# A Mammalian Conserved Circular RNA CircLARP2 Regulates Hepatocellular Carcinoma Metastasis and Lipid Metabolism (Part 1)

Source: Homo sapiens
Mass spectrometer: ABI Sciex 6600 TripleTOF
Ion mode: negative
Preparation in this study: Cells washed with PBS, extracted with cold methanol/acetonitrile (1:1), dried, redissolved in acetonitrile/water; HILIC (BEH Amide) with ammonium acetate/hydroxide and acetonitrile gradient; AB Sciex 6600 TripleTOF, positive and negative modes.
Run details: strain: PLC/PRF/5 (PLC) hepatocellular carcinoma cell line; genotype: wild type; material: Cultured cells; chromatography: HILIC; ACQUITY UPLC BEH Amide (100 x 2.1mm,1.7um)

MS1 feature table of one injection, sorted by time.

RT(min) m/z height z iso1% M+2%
4.51 683.1596 1.2e5 - - -
4.51 339.2094 9.7e4 - - -
4.53 393.2794 6.9e5 1 23 32
4.53 403.3081 6.7e5 1 29 5
4.53 349.2376 6.5e5 1 18 -
4.53 541.1667 1.8e5 1 25 21
4.53 553.2009 1.5e5 1 27 -
4.53 609.1546 1.1e5 1 32 -
4.53 395.2305 1.1e5 - - -
4.53 723.5994 1.0e5 1 46 -
4.53 639.5598 1.0e5 1 50 -
4.53 381.1755 9.7e4 1 37 -
4.53 745.1300 9.2e4 - - -
4.55 677.1421 1.1e5 1 27 -
4.57 473.2721 9.3e4 1 35 -
4.76 427.3019 1.1e5 1 36 -
4.80 498.8504 1.1e5 - - -
5.01 560.3355 3.0e5 1 29 -
5.01 622.3059 1.1e5 - - -
5.03 628.3235 1.1e5 1 41 -
5.08 459.3290 9.4e4 1 43 -
5.10 566.8382 1.1e5 - - -
5.44 459.3287 3.0e5 1 31 -
5.76 459.3288 1.1e5 1 41 -
5.94 546.8552 9.5e4 - - -
5.95 650.4427 2.5e5 1 43 -
5.95 489.2549 1.2e5 1 35 -
5.99 443.2489 7.1e5 1 32 -
5.99 359.1551 1.1e5 - - -
6.06 583.3791 4.7e5 1 46 36
6.06 506.3634 1.4e5 1 33 -
6.06 661.3956 9.7e4 - - -
6.11 572.8553 1.1e5 - - -
6.11 478.8676 9.6e4 1 31 -
6.13 374.9079 1.7e5 - - -
6.13 327.9225 9.6e4 - - -
6.15 306.9201 2.4e5 - - -
6.15 488.8960 2.4e5 - - -
6.15 300.9032 2.3e5 - - -
6.15 225.8975 1.6e5 - - -
